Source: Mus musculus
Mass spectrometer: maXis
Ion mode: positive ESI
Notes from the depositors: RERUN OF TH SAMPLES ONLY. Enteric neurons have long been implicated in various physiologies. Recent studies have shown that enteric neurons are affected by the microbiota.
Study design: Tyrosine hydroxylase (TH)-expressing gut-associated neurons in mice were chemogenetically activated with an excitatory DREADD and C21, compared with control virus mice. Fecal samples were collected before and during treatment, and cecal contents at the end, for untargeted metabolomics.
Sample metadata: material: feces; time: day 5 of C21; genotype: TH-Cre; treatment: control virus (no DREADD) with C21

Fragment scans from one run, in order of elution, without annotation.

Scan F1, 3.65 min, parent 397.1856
130.084,"30"
131.046,"25"
148.072,"73"
149.076,"38"
163.101,"32"
176.105,"108"
188.112,"30"
191.130,"29"
192.137,"111"
204.100,"28"
216.138,"162"
225.095,"24"
234.148,"999"
235.149,"167"
249.087,"30"
301.154,"30"
375.076,"26"
377.267,"31"

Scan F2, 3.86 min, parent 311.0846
92.048,"197"
108.043,"290"
109.047,"22"
125.057,"26"
127.049,"31"
141.052,"33"
154.060,"98"
155.068,"62"
156.010,"379"
156.076,"999"
157.078,"59"
173.058,"75"
218.022,"105"
230.079,"45"
245.102,"141"

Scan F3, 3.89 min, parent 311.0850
92.048,"239"
108.043,"379"
125.057,"24"
127.049,"34"
141.052,"35"
154.060,"103"
155.068,"59"
156.010,"354"
156.076,"999"
157.013,"23"
157.078,"66"
173.057,"80"
218.022,"83"
230.080,"45"
245.102,"121"

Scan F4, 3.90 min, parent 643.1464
116.070,"25"
311.080,"21"
333.063,"999"
334.064,"113"
335.061,"61"
355.042,"21"
602.031,"35"
622.030,"27"

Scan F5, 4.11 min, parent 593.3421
343.165,"743"
344.172,"999"
345.175,"212"
346.180,"30"
466.232,"33"
467.240,"29"
468.248,"223"
469.255,"177"
470.260,"55"
591.317,"53"

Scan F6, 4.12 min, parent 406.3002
95.086,"26"
105.066,"34"
121.101,"45"
145.100,"32"
147.114,"53"
157.101,"44"
159.116,"88"
171.114,"23"
175.112,"29"
177.125,"24"
195.140,"39"
199.149,"26"
213.161,"39"
215.143,"29"
252.189,"24"
253.198,"27"
313.216,"27"
335.239,"23"
343.269,"39"
353.246,"119"
360.289,"41"
369.064,"79"
370.276,"138"
387.070,"28"
388.286,"759"
389.286,"139"
390.293,"34"
406.295,"999"

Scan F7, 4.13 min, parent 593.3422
343.165,"999"
344.172,"991"
345.175,"223"
346.178,"28"
466.235,"43"
467.240,"44"
468.248,"202"
469.255,"142"
470.260,"53"
591.317,"106"

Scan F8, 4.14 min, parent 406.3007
105.070,"71"
130.084,"90"
135.117,"53"
145.099,"81"
147.118,"90"
157.097,"99"
159.115,"115"
191.140,"66"
195.138,"55"
197.130,"55"
335.230,"57"
341.245,"66"
353.250,"124"
360.289,"68"
369.062,"102"
370.276,"180"
387.282,"56"
388.282,"999"
389.290,"226"

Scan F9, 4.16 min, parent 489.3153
86.096,"265"
87.100,"47"
116.070,"128"
120.079,"353"
121.085,"125"
131.000,"48"
185.132,"48"
201.162,"52"
229.151,"117"
233.164,"999"
234.167,"82"
261.159,"507"
262.162,"54"
315.125,"49"
325.133,"52"
409.309,"52"
486.337,"66"

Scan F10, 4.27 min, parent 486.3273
84.081,"770"
95.086,"951"
145.098,"999"
158.959,"742"
159.117,"789"
173.134,"865"
205.163,"932"
294.175,"770"
314.858,"789"
387.198,"904"
468.312,"913"
484.267,"770"
484.310,"733"

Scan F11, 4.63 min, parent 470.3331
95.083,"43"
107.085,"32"
119.085,"45"
120.081,"35"
123.115,"69"
133.102,"38"
147.116,"53"
159.115,"74"
161.132,"36"
164.149,"29"
171.114,"36"
173.130,"35"
187.147,"36"
199.147,"30"
201.163,"35"
203.178,"102"
211.162,"29"
217.163,"43"
221.184,"57"
397.278,"52"
452.320,"78"
453.320,"51"
468.312,"29"
470.327,"999"

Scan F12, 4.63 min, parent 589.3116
271.140,"20"
299.140,"282"
300.142,"45"
301.153,"24"
333.185,"28"
334.187,"20"
346.194,"32"
347.192,"20"
348.206,"174"
349.210,"48"
392.196,"56"
405.199,"32"
406.214,"150"
407.212,"23"
421.236,"98"
422.241,"41"
447.215,"56"
448.217,"37"
464.218,"580"
465.224,"491"
466.233,"999"
467.237,"240"
468.238,"40"
589.303,"168"

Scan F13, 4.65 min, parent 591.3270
299.139,"313"
300.141,"63"
301.152,"23"
333.188,"32"
346.197,"36"
348.209,"63"
392.197,"43"
393.197,"22"
405.209,"27"
406.215,"103"
407.218,"43"
421.234,"85"
447.214,"28"
464.219,"327"
465.225,"241"
466.233,"999"
467.236,"265"
468.238,"63"
589.299,"89"
591.318,"228"

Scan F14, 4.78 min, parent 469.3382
81.069,"51"
133.099,"73"
135.118,"66"
147.116,"94"
159.115,"158"
161.132,"95"
173.131,"63"
175.147,"65"
195.138,"42"
199.147,"70"
215.179,"48"
337.252,"54"
355.263,"548"
356.265,"180"
373.270,"107"
393.208,"71"
399.221,"45"
411.219,"357"
412.225,"78"
429.230,"558"
430.236,"124"
431.276,"461"
432.284,"59"
447.242,"999"
448.245,"269"
449.247,"63"
465.251,"602"
466.255,"190"

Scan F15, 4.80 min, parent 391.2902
105.069,"107"
107.085,"136"
109.099,"106"
119.084,"149"
121.099,"127"
131.085,"103"
133.100,"245"
135.116,"220"
145.100,"197"
147.116,"257"
149.132,"140"
157.100,"92"
159.116,"570"
161.131,"298"
173.131,"223"
175.147,"98"
177.127,"148"
185.132,"124"
193.121,"106"
195.137,"129"
199.147,"147"
213.162,"140"
227.179,"101"
254.201,"95"
319.242,"97"
337.251,"273"
355.262,"999"
356.267,"194"

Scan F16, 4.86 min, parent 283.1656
79.055,"103"
93.071,"108"
97.967,"150"
105.068,"170"
107.085,"155"
117.068,"134"
131.083,"116"
133.099,"171"
157.100,"115"
159.115,"207"
164.079,"101"
173.133,"103"
178.100,"198"
181.094,"138"
182.091,"98"
185.132,"97"
187.103,"126"
196.110,"129"
197.107,"387"
199.146,"194"
200.114,"235"
206.114,"482"
210.119,"103"
211.148,"126"
215.119,"999"
219.136,"97"
224.122,"811"
233.127,"327"

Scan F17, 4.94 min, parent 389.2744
95.084,"102"
105.069,"179"
107.084,"91"
119.084,"139"
131.084,"151"
133.100,"269"
135.116,"180"
145.099,"172"
147.116,"242"
157.101,"106"
159.116,"662"
161.132,"214"
171.116,"100"
173.132,"191"
175.110,"86"
177.126,"113"
185.131,"132"
187.147,"86"
195.137,"108"
199.147,"145"
213.163,"171"
255.209,"84"
335.237,"120"
337.251,"210"
353.247,"135"
355.262,"999"
356.267,"153"
373.274,"156"

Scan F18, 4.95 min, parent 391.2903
95.085,"96"
105.069,"197"
107.085,"133"
119.084,"150"
121.100,"127"
131.085,"188"
133.100,"352"
135.117,"214"
145.099,"247"
147.116,"254"
149.132,"159"
157.101,"95"
159.116,"748"
160.119,"123"
161.132,"220"
173.132,"229"
175.147,"118"
177.126,"143"
185.131,"126"
195.137,"140"
199.147,"213"
207.137,"95"
213.163,"204"
337.251,"273"
355.263,"999"
356.266,"233"
373.272,"148"
389.250,"176"

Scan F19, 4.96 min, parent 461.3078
84.079,"144"
123.078,"44"
128.071,"87"
128.107,"42"
130.085,"234"
133.063,"70"
159.117,"55"
174.134,"42"
183.188,"44"
192.134,"48"
208.096,"158"
246.149,"60"
255.167,"56"
274.144,"584"
275.142,"168"
291.166,"76"
293.154,"58"
314.211,"53"
319.165,"59"
337.175,"999"
338.178,"235"
342.210,"94"
358.180,"67"
375.229,"88"
377.245,"58"
393.236,"270"
394.240,"69"
405.231,"45"

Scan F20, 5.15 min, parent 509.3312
147.115,"44"
157.100,"52"
414.113,"32"
415.220,"62"
463.237,"52"
469.286,"33"
481.244,"76"
509.324,"999"

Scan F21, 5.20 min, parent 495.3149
149.094,"53"
411.221,"38"
429.223,"45"
447.242,"261"
448.244,"60"
465.257,"165"
493.296,"58"
495.308,"999"

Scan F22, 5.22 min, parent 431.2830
121.101,"500"
429.257,"999"

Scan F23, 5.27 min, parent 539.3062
279.037,"372"
481.085,"434"
495.302,"999"
497.314,"642"

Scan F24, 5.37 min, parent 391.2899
105.068,"189"
107.085,"237"
109.099,"154"
119.083,"124"
121.100,"134"
131.082,"89"
135.113,"105"
145.102,"142"
147.115,"289"
149.130,"146"
159.116,"153"
161.131,"249"
173.131,"93"
199.149,"128"
201.163,"278"
211.149,"118"
213.164,"181"
215.178,"999"
216.179,"90"
225.162,"107"
227.176,"99"
239.173,"97"
247.167,"102"
309.258,"320"
327.269,"638"
328.269,"99"
337.251,"241"
355.261,"438"

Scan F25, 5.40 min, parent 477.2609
80.950,"43"
175.145,"75"
339.901,"45"
395.225,"135"
396.229,"63"
413.231,"134"
429.232,"85"
431.245,"507"
432.248,"279"
449.256,"999"
450.259,"324"
451.264,"73"
465.255,"109"
467.265,"47"

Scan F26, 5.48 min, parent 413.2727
107.088,"614"
109.103,"515"
121.099,"863"
135.117,"614"
145.104,"701"
149.134,"676"
157.101,"999"
159.116,"857"
161.131,"589"
199.147,"503"
215.179,"658"
252.185,"509"
395.293,"875"
396.299,"863"

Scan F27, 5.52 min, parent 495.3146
85.026,"33"
123.043,"61"
188.918,"46"
305.250,"53"
386.076,"39"
438.895,"34"
495.309,"999"

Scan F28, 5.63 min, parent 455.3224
93.068,"69"
95.085,"101"
119.084,"75"
121.101,"134"
133.103,"85"
135.116,"70"
145.100,"84"
147.117,"54"
157.099,"53"
159.116,"114"
161.132,"115"
171.116,"114"
173.133,"101"
174.136,"69"
175.146,"141"
183.118,"56"
185.132,"57"
187.148,"82"
189.127,"73"
189.162,"121"
205.157,"51"
231.135,"70"
243.137,"66"
402.204,"55"
413.266,"999"
414.273,"246"
415.274,"107"
419.294,"54"

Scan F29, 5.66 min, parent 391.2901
105.068,"70"
107.085,"99"
109.100,"72"
119.084,"90"
121.100,"87"
133.100,"123"
145.100,"652"
146.104,"72"
147.116,"186"
149.131,"206"
159.116,"167"
161.131,"113"
171.116,"72"
173.132,"81"
185.130,"73"
187.147,"90"
199.147,"241"
201.162,"194"
213.163,"165"
215.178,"231"
227.178,"132"
245.153,"80"
309.257,"999"
310.260,"217"
319.241,"101"
337.252,"212"
355.262,"495"
356.265,"102"

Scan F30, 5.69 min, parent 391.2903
105.069,"75"
107.084,"92"
109.101,"67"
131.084,"71"
133.100,"115"
145.100,"633"
146.104,"70"
147.115,"148"
149.131,"217"
157.101,"70"
159.116,"148"
161.132,"98"
171.116,"76"
185.131,"76"
187.147,"88"
199.147,"185"
201.163,"135"
213.163,"239"
215.179,"245"
227.142,"105"
227.179,"119"
309.257,"999"
310.261,"199"
319.241,"92"
337.252,"208"
338.254,"70"
355.262,"484"
356.268,"122"

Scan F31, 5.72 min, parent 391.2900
105.069,"156"
107.083,"168"
109.100,"157"
119.085,"225"
133.101,"159"
145.100,"835"
147.116,"832"
148.120,"135"
149.130,"188"
157.100,"150"
159.116,"310"
161.132,"237"
197.132,"121"
199.147,"469"
201.162,"196"
211.148,"139"
213.163,"331"
215.178,"230"
227.179,"170"
307.242,"217"
309.256,"999"
310.261,"206"
325.252,"718"
326.256,"191"
337.251,"311"
353.247,"192"
355.262,"594"
371.258,"133"

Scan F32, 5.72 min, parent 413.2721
411.250,"999"

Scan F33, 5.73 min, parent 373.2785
107.086,"135"
109.099,"135"
119.086,"161"
143.082,"149"
145.100,"368"
147.115,"999"
148.117,"164"
149.129,"195"
157.101,"167"
159.114,"314"
161.129,"172"
173.133,"126"
183.116,"169"
199.149,"370"
200.152,"164"
201.166,"149"
213.164,"270"
214.171,"144"
215.177,"156"
243.135,"173"
247.931,"154"
277.194,"132"
307.240,"310"
309.257,"274"
325.249,"422"
326.254,"177"
335.235,"140"
355.263,"233"

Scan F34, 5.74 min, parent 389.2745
95.086,"113"
105.069,"129"
107.084,"153"
119.084,"208"
133.100,"189"
145.101,"519"
147.115,"999"
149.132,"136"
159.116,"376"
161.131,"283"
173.131,"125"
183.117,"132"
197.131,"138"
199.147,"433"
201.164,"124"
211.148,"187"
213.163,"333"
215.178,"114"
227.178,"122"
307.242,"265"
309.258,"405"
325.251,"797"
326.255,"243"
335.237,"160"
337.252,"156"
353.249,"303"
355.263,"246"
371.256,"155"

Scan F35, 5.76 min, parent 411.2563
119.085,"999"
136.919,"397"
159.115,"352"
188.918,"303"
294.895,"284"
370.875,"307"

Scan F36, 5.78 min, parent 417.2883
69.034,"21"
91.053,"96"
105.070,"28"
107.084,"100"
119.085,"999"
120.088,"135"
135.079,"115"
136.082,"23"

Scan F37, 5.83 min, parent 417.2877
91.052,"55"
117.067,"49"
119.085,"579"
120.087,"98"
135.078,"82"
417.282,"999"

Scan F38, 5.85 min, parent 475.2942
99.988,"19"
159.112,"22"
369.184,"21"
417.284,"231"
418.286,"37"
475.288,"999"

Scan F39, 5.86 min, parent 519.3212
178.888,"20"
224.943,"17"
461.309,"146"
462.314,"32"
519.314,"999"

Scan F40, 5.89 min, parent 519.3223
431.234,"53"
461.312,"120"
519.315,"999"

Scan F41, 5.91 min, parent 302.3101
84.958,"325"
88.074,"489"
106.085,"278"
198.914,"257"
284.296,"999"

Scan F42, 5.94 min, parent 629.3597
111.003,"9"
207.097,"5"
222.098,"7"
225.109,"67"
226.114,"11"
365.225,"9"
367.212,"8"
409.220,"9"
410.220,"5"
427.230,"190"
428.236,"47"
429.239,"9"
559.278,"15"
560.277,"6"
563.292,"6"
629.351,"999"

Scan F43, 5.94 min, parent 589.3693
79.055,"35"
89.022,"42"
97.099,"41"
99.079,"45"
107.047,"81"
107.084,"454"
109.066,"83"
113.059,"112"
121.100,"173"
125.060,"68"
125.095,"658"
126.099,"58"
129.054,"66"
131.080,"42"
149.095,"662"
150.097,"80"
167.105,"999"
168.106,"112"
185.116,"591"
203.126,"206"
273.132,"85"
297.168,"63"
351.213,"179"
352.219,"54"
369.228,"44"
387.237,"79"
545.276,"41"
563.291,"35"

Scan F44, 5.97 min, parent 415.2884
93.069,"81"
107.086,"116"
109.099,"169"
119.085,"168"
121.101,"91"
133.102,"92"
135.117,"196"
147.117,"116"
149.130,"155"
150.135,"76"
159.115,"89"
161.130,"117"
163.147,"73"
175.148,"116"
195.135,"104"
201.165,"168"
215.178,"197"
221.150,"111"
243.211,"76"
247.171,"85"
261.184,"113"
275.199,"111"
339.266,"107"
357.277,"999"
358.282,"505"
395.226,"265"
396.229,"172"
413.237,"606"

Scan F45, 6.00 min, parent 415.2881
95.085,"31"
109.101,"37"
119.084,"69"
133.100,"40"
135.117,"30"
147.114,"25"
149.131,"44"
161.133,"38"
171.116,"28"
175.149,"39"
177.127,"28"
187.147,"28"
201.162,"33"
203.177,"38"
211.145,"36"
215.177,"43"
219.171,"29"
221.153,"26"
229.193,"25"
247.169,"40"
275.201,"29"
337.254,"59"
355.267,"39"
356.267,"26"
357.277,"193"
358.282,"51"
395.226,"59"
413.264,"999"

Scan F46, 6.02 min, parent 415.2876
95.084,"50"
105.070,"29"
107.084,"33"
119.086,"69"
121.097,"40"
133.100,"40"
135.080,"31"
135.115,"68"
147.116,"41"
161.132,"49"
165.090,"37"
187.142,"31"
189.165,"32"
195.138,"35"
201.164,"33"
207.139,"38"
215.177,"43"
229.158,"33"
253.192,"36"
301.211,"32"
319.238,"37"
337.250,"36"
355.265,"74"
356.259,"32"
357.278,"267"
358.281,"69"
396.227,"39"
413.264,"999"

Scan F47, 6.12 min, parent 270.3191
85.102,"30"
102.126,"132"
132.930,"21"
161.129,"22"
184.204,"162"
186.221,"999"
187.225,"124"

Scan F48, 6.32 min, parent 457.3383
119.083,"197"
121.101,"211"
133.099,"150"
135.116,"138"
145.099,"214"
147.117,"180"
149.095,"999"
149.134,"202"
159.115,"149"
161.133,"274"
173.131,"166"
175.147,"390"
177.162,"258"
185.130,"272"
187.148,"316"
189.162,"266"
193.157,"193"
199.148,"217"
213.160,"198"
217.159,"168"
231.136,"217"
233.153,"326"
393.316,"221"
411.325,"274"
412.329,"191"
421.309,"159"
439.320,"262"
440.322,"198"

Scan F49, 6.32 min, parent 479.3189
175.030,"18"
479.313,"999"

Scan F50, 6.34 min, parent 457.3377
95.085,"175"
107.085,"143"
119.084,"212"
121.099,"212"
133.099,"223"
135.117,"286"
145.100,"200"
147.116,"157"
149.095,"999"
159.116,"293"
161.131,"218"
173.131,"221"
175.148,"425"
177.163,"251"
185.131,"377"
187.146,"382"
189.163,"474"
193.159,"269"
199.147,"148"
201.165,"147"
217.156,"227"
231.139,"141"
233.154,"294"
245.151,"190"
393.313,"164"
411.326,"305"
439.319,"232"
440.323,"167"

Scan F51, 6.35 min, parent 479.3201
188.918,"999"
362.918,"816"
